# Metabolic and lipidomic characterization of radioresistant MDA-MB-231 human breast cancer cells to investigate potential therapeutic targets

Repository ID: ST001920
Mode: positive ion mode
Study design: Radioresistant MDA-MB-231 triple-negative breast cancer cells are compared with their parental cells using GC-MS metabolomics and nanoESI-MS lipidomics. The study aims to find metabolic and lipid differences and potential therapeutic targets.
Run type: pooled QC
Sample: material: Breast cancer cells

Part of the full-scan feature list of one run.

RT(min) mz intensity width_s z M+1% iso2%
0.49 813.0 2.0e4 1 - - -
0.49 504.5 2.0e4 2 - - -
0.49 484.8 1.9e4 5 - - -
0.49 1044.4 1.9e4 2 - - -
0.49 827.9 1.9e4 2 - - -
0.49 721.5 2.3e4 8 1 62 -
0.49 833.3 2.3e4 8 - - -
0.49 825.3 1.9e4 9 - - -
0.49 1030.7 1.7e4 2 - - -
0.49 895.8 3.6e4 3 1 49 -
0.49 734.7 3.0e4 1 - - -
0.49 733.6 3.1e4 7 - - -
0.49 817.9 2.8e4 8 - - -
0.49 822.5 2.7e4 3 - - -
0.49 522.6 2.3e4 8 - - -
0.49 624.7 1.9e4 2 - - -
0.50 759.1 3.4e4 8 - - -
0.50 507.3 3.4e4 2 - - -
0.50 612.4 2.9e4 6 - - -
0.50 809.3 2.5e4 6 - - -
0.50 796.7 2.5e4 1 - - -
0.50 684.0 2.4e4 15 - - -
0.50 1032.8 1.9e4 3 - - -
0.50 790.6 1.8e4 1 - - -
0.50 616.4 1.8e4 7 - - -
0.50 1056.3 1.7e4 6 - - -
0.50 804.9 3.6e4 10 - - -
0.50 1036.1 3.2e4 4 1 82 -
0.50 895.7 3.0e4 8 1 58 -
0.50 610.3 2.9e4 3 - - -
0.50 782.4 2.6e4 1 1 78 -
0.50 895.4 2.6e4 5 - - -
0.50 577.6 2.1e4 5 - - -
0.50 704.4 2.1e4 9 - - -
0.50 615.9 1.9e4 7 - - -
0.50 826.2 1.9e4 9 - - -
0.50 763.2 1.9e4 8 - - -
0.50 828.3 1.8e4 3 - - -
0.50 596.9 1.8e4 5 - - -
0.50 780.5 1.7e4 6 - - -
